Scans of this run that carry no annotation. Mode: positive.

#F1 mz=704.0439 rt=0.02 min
644.011 (999)
602.025 (278)
84.082 (141)
645.006 (132)
84.959 (129)
685.974 (62)
517.998 (59)
582.007 (57)
80.950 (51)
603.017 (47)

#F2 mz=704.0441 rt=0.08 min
644.011 (999)
602.023 (169)
645.018 (111)
622.026 (45)
84.082 (38)

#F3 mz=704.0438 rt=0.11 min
644.010 (999)
645.012 (127)
602.017 (95)
86.098 (64)
622.024 (36)

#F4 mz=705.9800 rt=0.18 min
644.009 (999)
705.980 (712)
602.021 (545)
645.012 (151)
622.031 (120)
689.998 (87)
582.006 (87)
685.977 (60)
690.996 (56)
84.081 (54)
660.001 (51)
703.990 (42)
540.000 (42)
688.015 (41)

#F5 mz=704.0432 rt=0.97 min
644.010 (999)
602.017 (170)
645.010 (155)
582.022 (68)
685.960 (56)
622.033 (55)
442.890 (45)
646.025 (44)
603.042 (37)

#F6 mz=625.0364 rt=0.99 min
622.029 (999)
623.032 (184)
540.006 (123)
477.990 (45)
558.017 (40)
393.972 (28)
475.994 (28)
455.989 (22)
415.974 (18)
413.979 (18)
541.007 (17)
331.955 (16)

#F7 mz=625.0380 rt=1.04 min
622.029 (999)
623.031 (189)
540.007 (120)
477.990 (42)
558.018 (35)
393.971 (27)
475.994 (24)
455.988 (23)
541.009 (17)
413.979 (17)
415.972 (16)
331.955 (13)

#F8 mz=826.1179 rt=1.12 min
622.029 (999)
188.071 (285)
205.098 (128)
623.033 (127)
189.074 (47)
624.037 (33)
206.102 (27)
540.003 (17)
146.059 (13)
622.978 (11)

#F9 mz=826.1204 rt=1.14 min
622.029 (999)
188.072 (324)
205.098 (151)
623.033 (146)
189.075 (53)
624.029 (45)
206.101 (34)
146.059 (23)
644.004 (12)
540.004 (11)
209.079 (11)
621.927 (11)

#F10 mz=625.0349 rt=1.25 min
622.029 (999)
623.032 (199)
540.007 (136)
477.990 (49)
558.018 (38)
393.971 (29)
475.996 (29)
455.988 (24)
413.979 (21)
541.010 (19)
415.974 (16)
331.956 (16)

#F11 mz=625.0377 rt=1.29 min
622.029 (999)
623.032 (195)
540.007 (121)
477.990 (44)
558.017 (43)
393.971 (26)
475.994 (26)
455.987 (25)
413.978 (19)
415.973 (16)
541.008 (16)
331.954 (13)

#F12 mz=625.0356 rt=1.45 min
622.029 (999)
623.033 (191)
540.006 (119)
477.991 (44)
558.019 (42)
393.971 (25)
475.993 (24)
455.987 (21)
413.978 (17)
541.009 (16)
331.955 (16)
415.973 (15)
351.961 (10)

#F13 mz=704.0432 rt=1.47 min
644.009 (999)
645.009 (102)
602.030 (100)
646.006 (75)
622.023 (67)
84.083 (43)
677.985 (40)

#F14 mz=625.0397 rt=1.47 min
622.028 (999)
623.031 (188)
540.006 (117)
477.990 (46)
558.017 (40)
475.994 (29)
393.971 (27)
455.988 (22)
415.973 (18)
541.010 (18)
413.979 (18)
331.954 (13)
351.960 (12)
289.945 (10)

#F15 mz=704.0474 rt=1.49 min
644.009 (999)
645.013 (121)
602.028 (83)
622.031 (64)
603.043 (57)
643.942 (45)
685.988 (36)

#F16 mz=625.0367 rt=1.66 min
622.029 (999)
623.032 (192)
540.007 (125)
477.990 (45)
558.018 (39)
393.972 (29)
475.995 (24)
455.990 (22)
413.977 (18)
541.009 (16)
415.972 (15)
331.955 (14)
351.962 (11)

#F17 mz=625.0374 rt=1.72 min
622.029 (999)
623.031 (192)
540.007 (115)
477.990 (46)
558.017 (39)
393.971 (29)
475.994 (26)
455.988 (21)
415.973 (18)
413.978 (16)
541.010 (16)
331.955 (14)

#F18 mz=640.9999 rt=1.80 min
602.015 (999)

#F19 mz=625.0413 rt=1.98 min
622.029 (999)
623.031 (187)
540.007 (135)
477.990 (57)
558.017 (42)
393.972 (38)
475.995 (31)
455.988 (28)
413.978 (23)
415.974 (21)
541.010 (20)
331.955 (17)
351.961 (14)
289.944 (10)

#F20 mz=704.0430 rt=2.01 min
644.010 (999)
645.014 (135)
602.024 (121)
622.045 (59)
646.006 (39)
685.965 (36)

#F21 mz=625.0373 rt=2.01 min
622.029 (999)
623.032 (186)
540.007 (123)
477.990 (42)
558.017 (38)
475.994 (28)
393.971 (27)
455.988 (21)
541.008 (18)
413.977 (17)
415.973 (15)
331.954 (15)

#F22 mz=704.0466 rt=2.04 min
644.014 (999)
602.019 (138)
645.017 (109)
622.032 (72)
80.949 (48)
582.016 (43)

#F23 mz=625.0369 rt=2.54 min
622.029 (999)
623.032 (182)
540.007 (125)
477.990 (44)
558.018 (40)
393.971 (30)
475.995 (27)
455.990 (22)
415.973 (19)
541.009 (18)
413.978 (17)
331.954 (13)

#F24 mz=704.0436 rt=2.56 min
644.012 (999)
602.024 (199)
645.011 (135)
86.099 (45)
622.025 (41)

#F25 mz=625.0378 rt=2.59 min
622.029 (999)
623.031 (190)
540.006 (115)
477.990 (43)
558.018 (38)
393.971 (26)
475.995 (24)
455.988 (21)
415.974 (17)
541.009 (15)
413.978 (14)
331.955 (13)
351.962 (10)

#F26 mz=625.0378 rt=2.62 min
622.029 (999)
623.032 (190)
540.006 (123)
477.990 (47)
558.017 (40)
475.995 (27)
393.972 (25)
455.988 (25)
413.977 (19)
541.009 (16)
415.974 (14)
331.954 (14)

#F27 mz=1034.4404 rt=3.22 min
1034.440 (999)
1017.436 (131)
360.161 (130)
1016.426 (128)
276.136 (125)
704.296 (121)
721.316 (113)
429.179 (113)
686.278 (107)
464.217 (95)
447.178 (93)
759.317 (89)
867.352 (85)
652.298 (76)

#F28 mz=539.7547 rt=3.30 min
157.134 (999)
86.098 (444)
185.129 (433)
483.269 (397)
531.270 (344)
175.119 (315)
217.082 (233)
226.119 (207)
532.269 (156)
529.257 (137)
158.138 (123)
514.241 (99)
466.242 (93)
484.275 (86)

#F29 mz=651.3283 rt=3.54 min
239.115 (999)
352.198 (469)
175.120 (241)
651.324 (218)
167.093 (199)
211.120 (192)
195.087 (183)
423.234 (122)
222.089 (118)
240.117 (113)
288.203 (105)
110.071 (97)
350.183 (96)
417.253 (85)

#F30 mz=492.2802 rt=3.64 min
274.188 (999)
183.150 (514)
175.120 (334)
86.097 (214)
157.134 (199)
70.067 (186)
185.130 (168)
211.145 (165)
275.189 (156)
400.218 (133)
316.114 (113)
257.163 (108)
158.093 (88)
389.215 (88)

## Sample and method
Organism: Homo sapiens
MS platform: maXis
This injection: mdd onset: Before HIV; clinical group: HIV+, Current MDD; material: blood plasma
Dataset: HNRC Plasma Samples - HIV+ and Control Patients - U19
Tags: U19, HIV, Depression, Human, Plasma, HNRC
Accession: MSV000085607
